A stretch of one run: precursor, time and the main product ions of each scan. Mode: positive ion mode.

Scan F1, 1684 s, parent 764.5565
# Strong
764.5463
# Medium
613.4296; 747.5180
# Weak
107.0767; 121.0606; 133.0777; 261.2235; 279.1578; 291.2291; 292.2362; 317.2436; 335.2522; 487.2943; 523.4748; 555.3952; 614.4222; 671.4780; 672.4636; 748.5233; 749.5426; 761.5011; 762.5201

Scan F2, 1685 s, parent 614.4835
# Strong
291.2305; 399.2376; 415.2542; 525.3755; 601.4266
# Medium
121.0632; 131.0688; 133.0858; 273.2189; 313.2011; 317.2466; 335.2569; 416.2567; 614.4841
# Weak
91.0476; 105.0652; 119.0710; 289.2312; 293.1719; 323.1826; 331.2645; 379.2874

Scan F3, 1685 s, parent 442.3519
# Strong
285.1656; 291.2276; 305.2433
# Medium
103.0527; 105.0643; 121.0623; 261.2192; 286.1766; 292.2345; 306.2506; 349.2707; 425.3199; 426.3307
# Weak
91.0477; 93.0631; 107.0817; 119.0714; 271.1547; 299.1820; 301.2487; 350.2817; 440.4948

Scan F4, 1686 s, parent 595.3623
# Strong
595.3610
# Weak
336.2545; 357.3312; 369.3273; 415.4034; 457.2587; 530.1465; 549.5143; 560.3671; 592.1462; 592.4487; 593.4382

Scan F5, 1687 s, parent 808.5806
# Strong
808.5693
# Medium
657.4533; 658.4498; 792.5529
# Weak
133.0875; 261.2087; 273.2112; 275.2141; 279.1678; 283.1771; 291.2286; 305.2396; 333.2594; 335.2657; 497.3108; 599.4004; 600.4103; 617.4355; 716.5168; 717.4942; 791.5464; 793.5477

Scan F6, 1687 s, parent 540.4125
# Strong
341.1786
# Medium
103.0320; 295.1751; 323.1600; 342.1832
# Weak
97.0584; 104.0431; 133.0823; 279.1331; 283.1894; 289.1822; 313.1850; 353.2634; 481.3514; 523.4069; 525.3845; 537.3629; 537.5721; 538.3709; 538.5886

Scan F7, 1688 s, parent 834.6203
# Strong
817.5756; 818.5916; 819.5947
# Medium
110.0496; 111.1160; 270.0740; 272.2647; 316.2831; 353.2158; 370.1760; 375.2716; 377.2394; 381.3046; 485.3650; 486.3226; 546.3248; 591.4420; 594.5427; 627.4905; 656.5323; 685.5520; 820.6046

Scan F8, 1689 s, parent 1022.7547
# Strong
1022.7515
# Weak
115.0725; 117.0818; 291.2273; 349.2646; 365.3131; 367.2792; 374.2987; 395.3389; 407.3071; 425.2962; 465.3676; 467.3380; 523.3735; 581.4243; 639.4542; 868.5326; 1005.7253; 1006.0023; 1006.7116; 1007.7117; 1008.5787

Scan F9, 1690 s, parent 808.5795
# Strong
808.5734
# Medium
657.4406; 658.4561; 792.5593
# Weak
91.0457; 121.0646; 261.2135; 262.2152; 273.2194; 291.2309; 292.2292; 309.1801; 317.2460; 333.2432; 335.2554; 599.4229; 600.4019; 617.4281; 659.4593; 716.5088; 791.5474; 793.5547

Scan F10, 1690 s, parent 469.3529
# Strong
291.2299; 311.1846
# Medium
91.0496; 101.0510; 103.0525; 105.0649; 109.0925; 121.0637; 277.2089; 283.1693; 305.2339; 315.1811; 321.2342; 329.1901; 337.2252; 423.3167; 437.3190; 455.3386; 467.3247
# Weak
119.0906; 327.1873; 335.2420

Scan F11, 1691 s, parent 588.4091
# Strong
588.4095
# Medium
291.2285
# Weak
91.0481; 105.0745; 121.0600; 273.2185; 289.2235; 299.2573; 313.2625; 323.1761; 335.2589; 336.2635; 359.2013; 445.2434; 446.2474; 485.3408; 551.4984; 570.3314; 571.3986; 573.3868; 585.4610; 586.4193

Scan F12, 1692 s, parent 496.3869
# Strong
297.1501
# Medium
103.0350; 279.1383; 494.3281
# Weak
133.0774; 204.0934; 273.2350; 274.1990; 287.2809; 294.1458; 298.1543; 301.1913; 358.1489; 373.2830; 389.1977; 443.3189; 451.1799; 479.4128; 481.3640; 493.3157; 493.4633; 494.4536

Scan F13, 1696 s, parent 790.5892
# Strong
603.5330; 790.5830
# Medium
604.5369; 605.5393; 773.5547; 774.5732
# Weak
101.0555; 133.0823; 291.2304; 309.1930; 315.2982; 325.1174; 339.2809; 397.2250; 441.2482; 529.3092; 548.3399; 592.3497; 641.4645; 773.8703; 775.5208; 776.5558

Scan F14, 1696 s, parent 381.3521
# Strong
91.0443; 101.0541; 105.0713; 291.2379; 363.3160
# Medium
96.0383; 107.0823; 108.0834; 109.1352; 117.0799; 119.0744; 129.0629; 146.0887; 157.0928; 185.1400; 261.2677; 285.2650; 309.1491; 313.2821; 325.2591; 337.1567; 346.2894

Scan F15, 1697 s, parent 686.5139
# Strong
255.2268; 686.5104
# Medium
256.2262; 335.1679; 357.1556; 477.3754; 547.4522; 549.4924; 669.4828; 670.4901; 683.4133; 684.4048
# Weak
282.1050; 291.2351; 411.3099; 437.3506; 478.3641; 535.4167; 589.4120; 643.4086; 683.6429; 684.6169

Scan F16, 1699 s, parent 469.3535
# Strong
91.0503; 291.2259; 415.3099; 416.3230
# Medium
95.0362; 117.0752; 277.2041; 283.1713; 311.1875; 315.1818; 373.3129; 387.3161; 426.3094; 433.3224; 434.3328; 451.3197; 452.3983; 454.3570; 455.3407; 467.2817; 467.5253; 469.3477

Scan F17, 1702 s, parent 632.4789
# Strong
291.2277; 335.2564; 355.2073; 481.3469; 615.4413
# Medium
121.0644; 269.1758; 273.2151; 287.2386; 292.2311; 317.2299; 331.2686; 336.2563; 337.1952; 356.2173; 482.3525; 493.3871; 539.3928; 611.5679; 616.4402; 617.4221; 630.4606

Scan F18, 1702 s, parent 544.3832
# Strong
291.2302; 544.3827
# Medium
315.1850; 335.2546; 441.3311
# Weak
109.0971; 122.0639; 271.1606; 292.2440; 299.2405; 303.2113; 304.2322; 311.1868; 316.1788; 359.2033; 401.2100; 402.2271; 403.2396; 525.3705; 527.3735; 529.3715; 530.3871

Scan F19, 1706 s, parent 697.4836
# Strong
285.2705; 309.1860; 327.1930; 327.7587; 329.2936; 425.3190; 689.4702; 695.4311
# Medium
243.1582; 315.2006; 337.2111; 341.1364; 351.2498; 361.2145; 369.3500; 375.1931; 496.4086; 521.9107; 523.3993; 617.3646; 635.4199; 694.4775

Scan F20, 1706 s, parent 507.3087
# Strong
507.3043
# Weak
106.0823; 121.0961; 333.2489; 352.1602; 377.2100; 441.3277; 442.3247; 445.4103; 465.2737; 469.3270; 470.3125; 471.3602; 473.3619; 487.4566; 488.3338; 491.2891; 504.1647; 504.3507; 504.7410; 505.3123; 505.4418

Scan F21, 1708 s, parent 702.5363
# Strong
685.5011; 702.5320
# Medium
686.5068
# Weak
133.0796; 265.1685; 271.2629; 291.2332; 309.1895; 315.2881; 316.2823; 335.2516; 353.2189; 373.1133; 397.2523; 441.2650; 487.2716; 503.2951; 504.3169; 613.4358; 687.5089; 689.4896; 700.4874

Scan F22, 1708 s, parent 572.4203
# Strong
291.2307; 335.2564; 355.2105; 481.3517; 557.4027
# Medium
105.0662; 107.0511; 121.0620; 133.0833; 135.0783; 269.1740; 331.2602; 337.2014; 356.2156; 482.3548; 558.4056; 572.4127
# Weak
91.0470; 119.0678; 131.0695; 317.2451; 371.2254

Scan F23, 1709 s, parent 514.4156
# Strong
291.2292; 469.3499; 512.3629
# Medium
103.0654; 287.2481; 292.2442; 335.2607; 343.2117; 373.2144; 376.3110; 499.3568
# Weak
104.0548; 105.0705; 121.0723; 127.1465; 133.0811; 311.1747; 315.2025; 336.2656; 391.2359; 470.3453; 471.3314

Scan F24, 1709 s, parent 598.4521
# Strong
255.2287; 256.2354; 291.2511; 595.3562; 596.3703; 598.4536
# Medium
95.0820; 299.2631; 339.2858; 383.3077; 387.2990; 389.2767; 411.3643; 412.3764; 415.2705; 441.3481; 545.4156; 563.4506; 581.4306; 582.4424; 583.4513; 596.5225

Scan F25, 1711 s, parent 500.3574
# Strong
271.1490; 291.2307; 397.2851; 485.3277; 500.3626
# Medium
87.0373; 91.0461; 107.0826; 315.1737; 335.2649; 357.1839; 359.2062; 375.2294; 398.2794; 497.3466; 498.3574
# Weak
101.0682; 107.0384; 133.0828; 449.3056; 483.3449; 486.3104

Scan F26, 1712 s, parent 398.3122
# Strong
305.2503
# Medium
91.0447; 105.0701; 121.0703; 261.2299; 306.2538; 357.1332; 358.1367; 365.3129; 396.4444
# Weak
92.0486; 103.0489; 107.0552; 117.0751; 118.0796; 122.0654; 277.2093; 287.0850; 295.2246; 311.2953; 335.2816; 396.3162

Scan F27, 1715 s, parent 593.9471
# Strong
117.0787; 129.0635; 291.2155; 309.2015; 379.2613; 407.2852; 472.3417; 591.3936; 591.4909; 592.4122
# Medium
276.2313; 347.2664; 349.2593; 397.2768; 414.3240; 437.3200; 448.2550; 477.3142; 530.4130; 558.4127; 561.3588; 574.3811

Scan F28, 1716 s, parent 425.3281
# Strong
291.2290; 423.3023
# Medium
292.2309
# Weak
91.0484; 92.0463; 101.0561; 105.0652; 107.0798; 117.0657; 119.0774; 121.0670; 149.0115; 271.1707; 277.2049; 282.1372; 285.1373; 299.1931; 301.1289; 305.2369; 365.1784; 391.3607; 409.3324

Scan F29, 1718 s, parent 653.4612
# Strong
329.3017; 510.4458; 651.4202
# Medium
133.0869; 265.1654; 285.2767; 286.2784; 293.1996; 295.6861; 309.1742; 327.7616; 353.2230; 397.2333; 440.2840; 441.2650; 461.3840; 472.3730; 490.4151; 496.4127; 509.4459; 635.3550; 637.4671

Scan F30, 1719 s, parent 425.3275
# Strong
291.2274
# Medium
292.2314; 423.3120
# Weak
104.0636; 105.0672; 107.0545; 118.0671; 119.0465; 121.0594; 261.2235; 305.2631; 373.3631; 391.3611

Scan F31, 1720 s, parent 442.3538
# Strong
291.2312
# Medium
121.0624; 292.2341
# Weak
91.0478; 101.0548; 103.0505; 105.0665; 107.0551; 117.0679; 118.0733; 119.0654; 135.0806; 147.0843; 161.0965; 165.0906; 261.2221; 285.1679; 293.2361; 299.1843; 305.2466; 349.2711; 425.3246

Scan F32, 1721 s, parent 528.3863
# Strong
291.2308; 311.1856
# Medium
105.0670; 107.0503; 121.0619; 133.0809; 135.0797; 292.2320; 331.2608; 387.2346; 437.3247; 513.3773
# Weak
91.0466; 103.0523; 119.0650; 147.0833; 149.0936; 287.2337; 293.1744; 312.1870; 335.2568; 514.3757

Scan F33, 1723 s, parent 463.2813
# Strong
463.2826
# Medium
255.2258; 461.2850
# Weak
91.0451; 105.0422; 111.0349; 129.0413; 256.2250; 257.9229; 285.0709; 291.2396; 299.2700; 312.2364; 318.1925; 328.9602; 409.2991; 411.3495; 426.3145; 427.3201; 428.3071; 447.3340; 449.3669

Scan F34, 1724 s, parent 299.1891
# Strong
91.0506; 96.0178; 105.0665; 264.2497; 272.3247; 276.7809; 281.9498; 297.1892; 297.2730
# Medium
255.9704; 256.2914; 271.2293; 271.9160; 297.0659

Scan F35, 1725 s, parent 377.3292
# Strong
107.0773; 108.0818; 118.0541; 120.0772; 135.1287; 177.0886; 252.0494; 255.2242; 287.1728; 291.0639; 305.1507; 309.1695; 325.3223; 332.2603; 343.1902; 375.2586; 375.3773
# Medium
95.0729; 270.2470; 298.1941; 318.0614; 364.1768

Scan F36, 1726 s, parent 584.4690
# Strong
291.2320; 311.1851; 349.2708; 355.2055; 495.3652; 571.4163
# Medium
121.0610; 261.2234; 269.1754; 287.2307; 293.1693; 303.2481; 305.2412; 331.2657; 335.2714; 337.1952; 375.3028; 437.3259; 513.3814; 549.3765; 567.4375; 584.4608

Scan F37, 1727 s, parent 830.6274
# Strong
830.6174
# Medium
273.2216; 291.2169; 331.2441; 409.8103; 411.2747; 462.1206; 524.3869; 738.3879; 814.6001; 815.6051
# Weak
290.1526; 315.3028; 368.2465; 369.2653; 412.0710; 559.4839; 650.5748; 813.5853; 813.6968; 815.8218; 827.0035

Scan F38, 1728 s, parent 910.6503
# Strong
261.2107; 262.2284; 291.2134; 301.3207; 326.0107; 335.3125; 336.1361; 373.2227; 389.3158; 423.3132; 437.1852; 437.3069; 445.7921; 447.3062; 536.3151; 542.3517; 557.5839; 575.4976; 702.5432; 707.4961; 773.8569; 895.6234

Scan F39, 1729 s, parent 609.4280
# Strong
283.2652; 285.2781; 329.3160; 607.3931
# Medium
117.0820; 265.1569; 309.1944; 327.1984; 330.2964; 336.3147; 353.2104; 355.0933; 397.2639; 427.3429; 428.3547; 441.2640; 459.2672; 547.3378; 577.5042; 591.3357; 606.4047; 607.5710

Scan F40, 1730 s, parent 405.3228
# Strong
403.2784
# Weak
312.1919

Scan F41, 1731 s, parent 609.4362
# Strong
283.2657; 285.2740; 329.3056; 397.2259
# Medium
117.0880; 133.0851; 135.1074; 265.1673; 286.2840; 309.1886; 353.2087; 373.3404; 411.3566; 427.3608; 439.2558; 441.2739; 467.3766; 502.8207; 577.5063; 593.4749; 606.3898; 607.3885

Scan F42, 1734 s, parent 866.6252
# Strong
157.9845; 261.2239; 289.2758; 293.0777; 349.2698; 355.2452; 387.2819; 423.3118; 450.3280; 535.3356; 658.4352; 708.6050; 708.9620; 718.5259; 850.5603
# Medium
121.0734; 277.1473; 292.2948; 300.2350; 318.2594; 524.5240; 707.6749

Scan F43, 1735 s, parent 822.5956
# Strong
822.5921
# Medium
291.2331; 423.3165; 424.3111; 613.4450; 614.4467; 806.5673
# Weak
95.0835; 107.0764; 119.0830; 121.0685; 273.2012; 292.2274; 305.2492; 362.1254; 425.2842; 535.4839; 546.3000; 550.4727; 632.3852; 748.5496; 805.5910

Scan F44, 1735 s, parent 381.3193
# Strong
105.0691; 277.2141; 365.3276
# Medium
91.0505; 93.0647; 95.0843; 101.0548; 104.0425; 107.0766; 111.1187; 117.0635; 119.0837; 133.0963; 144.0797; 147.1175; 256.2214; 261.2163; 275.2569; 276.3181; 336.1154; 345.3173; 379.2629

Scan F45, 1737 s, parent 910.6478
# Strong
133.0873; 291.2096; 292.2379; 300.1878; 702.5449
# Medium
130.1119; 147.0886; 263.1655; 283.0886; 287.2533; 293.2289; 312.2137; 324.1950; 344.1925; 412.3101; 436.1670; 467.2581; 492.3788; 644.6799; 703.4367; 759.4752; 819.5870

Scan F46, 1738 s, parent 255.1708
# Strong
102.0927; 105.0642
# Medium
107.0398; 143.8504; 240.0556

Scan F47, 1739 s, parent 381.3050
# Strong
95.0732; 105.0415; 295.2267; 363.3163; 364.3027; 379.3059
# Medium
93.0803; 104.0485; 115.0454; 119.0807; 145.1074; 250.0844; 252.0721; 259.1900; 261.1949; 324.1817; 325.2902; 329.2612; 337.1552; 353.0715; 365.3391; 366.3901

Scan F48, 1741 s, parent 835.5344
# Strong
130.0662; 819.5233; 835.5306
# Medium
106.0576; 131.0513; 263.1000; 265.0902; 281.1819; 287.2269; 290.7147; 293.2103; 406.2805; 427.2892; 437.3300; 457.3468; 465.3089; 549.4926; 661.4495; 662.4951; 795.8782; 818.5429; 820.5880

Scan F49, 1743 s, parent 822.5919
# Strong
822.5887
# Medium
614.4222; 806.5608
# Weak
107.0633; 131.0652; 261.2277; 291.2298; 299.1734; 305.2590; 334.2682; 336.2530; 367.2005; 379.2656; 423.3243; 497.3557; 613.4122; 615.4389; 671.4631; 672.4911; 805.5700; 806.7722; 807.5703

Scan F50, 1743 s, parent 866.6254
# Strong
291.2337; 292.2277; 658.4478; 850.5796; 851.5984; 866.6183
# Medium
117.0783; 133.0744; 297.1637; 335.1274; 335.2399; 423.3169; 542.3998; 657.4421; 657.6918; 659.4360; 715.4617; 716.4962; 833.7095; 849.5304; 852.6309; 863.5214

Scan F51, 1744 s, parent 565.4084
# Strong
89.0506; 133.0865; 262.2474; 285.2764; 298.3405; 309.1947; 329.3019; 353.2192; 397.2380; 441.2770; 546.5208; 547.3342; 547.5135
# Medium
117.0836; 263.2630; 355.2242; 391.3339; 485.2955; 548.3669; 562.5773; 563.3405; 563.5417

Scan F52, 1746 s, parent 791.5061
# Strong
603.5334; 791.5091
# Medium
130.0629; 339.2823; 604.5377; 605.5480; 774.4776; 775.4852
# Weak
95.0785; 131.0642; 334.1553; 335.2605; 340.2876; 378.2035; 521.4579; 605.1440; 606.5657; 612.5186; 617.4185; 618.4446; 776.4940; 778.4873

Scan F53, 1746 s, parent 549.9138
# Strong
117.0858; 291.2123; 349.2540; 407.2968; 425.3074; 465.3335
# Medium
101.0643; 115.0733; 292.2215; 309.2068; 367.2679; 370.3356; 403.2487; 408.3008; 449.2508; 466.3412; 483.3412; 523.3911; 530.3748; 546.7173; 547.4455; 548.4094

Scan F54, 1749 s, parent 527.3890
# Strong
291.2300; 311.1828
# Medium
107.0489; 121.0564; 387.2380; 437.3174; 513.3718
# Weak
91.0484; 103.0499; 105.0692; 119.0452; 287.2315; 293.1710; 312.1929; 321.2453; 327.1959; 329.1993; 331.2693; 335.2674; 369.2282; 455.3264; 509.4108

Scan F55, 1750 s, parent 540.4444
# Strong
273.2419; 305.2465; 311.1891; 527.3899
# Medium
117.0856; 133.0798; 285.1783; 287.2370; 291.2263; 293.1743; 329.3033; 331.2827; 335.2502; 345.2778; 349.2727; 451.3463; 523.4199; 538.5905
# Weak
121.0639; 271.1533; 301.2411; 411.3043

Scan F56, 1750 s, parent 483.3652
# Strong
107.0451; 121.0614; 291.2300; 335.2559; 343.2135
# Medium
91.0467; 103.0532; 105.0635; 135.0790; 267.1577; 283.1797; 287.2401; 469.3515
# Weak
117.0653; 119.0601; 133.0829; 149.0964; 273.2160; 277.2132; 289.2126; 325.1976; 466.3941

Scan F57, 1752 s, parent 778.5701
# Strong
778.5643
# Medium
569.4029; 761.5413
# Weak
121.0615; 261.2216; 279.1568; 291.2281; 292.2322; 299.1777; 305.2487; 331.2568; 335.2520; 336.2397; 423.3091; 443.2708; 511.3633; 570.4056; 571.4194; 627.4364; 628.4393; 762.5417; 763.5249

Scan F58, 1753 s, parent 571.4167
# Strong
291.2333; 311.1786; 355.2103; 481.3383; 557.3918
# Medium
121.0679; 277.2061; 287.2372; 292.2364; 305.2621; 331.2714; 335.2561; 349.2652; 371.2326; 393.2662; 423.3152; 431.2429; 527.3857; 528.3731; 555.3499; 569.3184; 569.4789

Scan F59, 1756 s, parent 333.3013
# Strong
119.0826; 177.0735; 278.2506; 292.2634; 299.1749; 313.2093; 315.2616; 331.2052
# Medium
103.0432; 109.1131; 149.1350; 256.9035; 260.1371; 274.9891; 275.1308; 289.2411; 300.2834; 317.2695; 321.8236
# Weak
111.0353

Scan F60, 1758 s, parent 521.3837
# Strong
285.2686; 309.1929; 353.2340; 503.3119; 519.3522
# Medium
95.0545; 97.0908; 133.0813; 327.1996; 329.3045; 347.3301; 371.2247; 391.3499; 397.2413; 459.2820; 483.2833; 487.3348; 504.3206; 504.4483; 506.3872; 518.3624; 518.4143

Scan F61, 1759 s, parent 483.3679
# Strong
121.0594; 291.2288; 335.2602; 343.2105
# Medium
91.0458; 103.0482; 105.0674; 107.0505; 135.0759; 267.1588; 277.2221; 283.1747; 287.2400; 305.2450; 411.3271; 429.3344; 447.3370; 469.3357; 481.3257
# Weak
119.0855; 393.3053; 430.3506

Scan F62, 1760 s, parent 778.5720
# Strong
778.5670
# Medium
569.4000; 570.4028; 761.5399
# Weak
121.0599; 131.0665; 147.0823; 261.2204; 291.2304; 292.2345; 299.1817; 305.2397; 317.2472; 335.2595; 336.2574; 443.2613; 511.3554; 571.4207; 627.4438; 628.4489; 762.5378; 763.5362

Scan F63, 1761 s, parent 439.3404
# Strong
291.2303; 299.1837
# Medium
91.0464; 103.0491; 105.0661; 107.0469; 121.0555; 437.3014
# Weak
93.0591; 101.0546; 104.0617; 119.0512; 120.0531; 135.0774; 149.0806; 287.2338; 305.2371; 405.2932; 421.3300; 422.3611; 423.3444; 425.3211

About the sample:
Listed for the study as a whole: Salinispora, Pseudomonas stutzeri, Pseudomonas plecoglossicida, Bacillus velezensis
MS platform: micrOTOF-Q II
Preparation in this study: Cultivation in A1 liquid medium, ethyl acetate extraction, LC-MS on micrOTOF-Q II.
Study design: Marine bacterial isolates were grown in A1 liquid medium and extracted with ethyl acetate for molecular networking. The runs cover different isolates plus a medium control.
Material: culture extract
Extract: ethyl acetate
Medium: A1 liquid medium
Data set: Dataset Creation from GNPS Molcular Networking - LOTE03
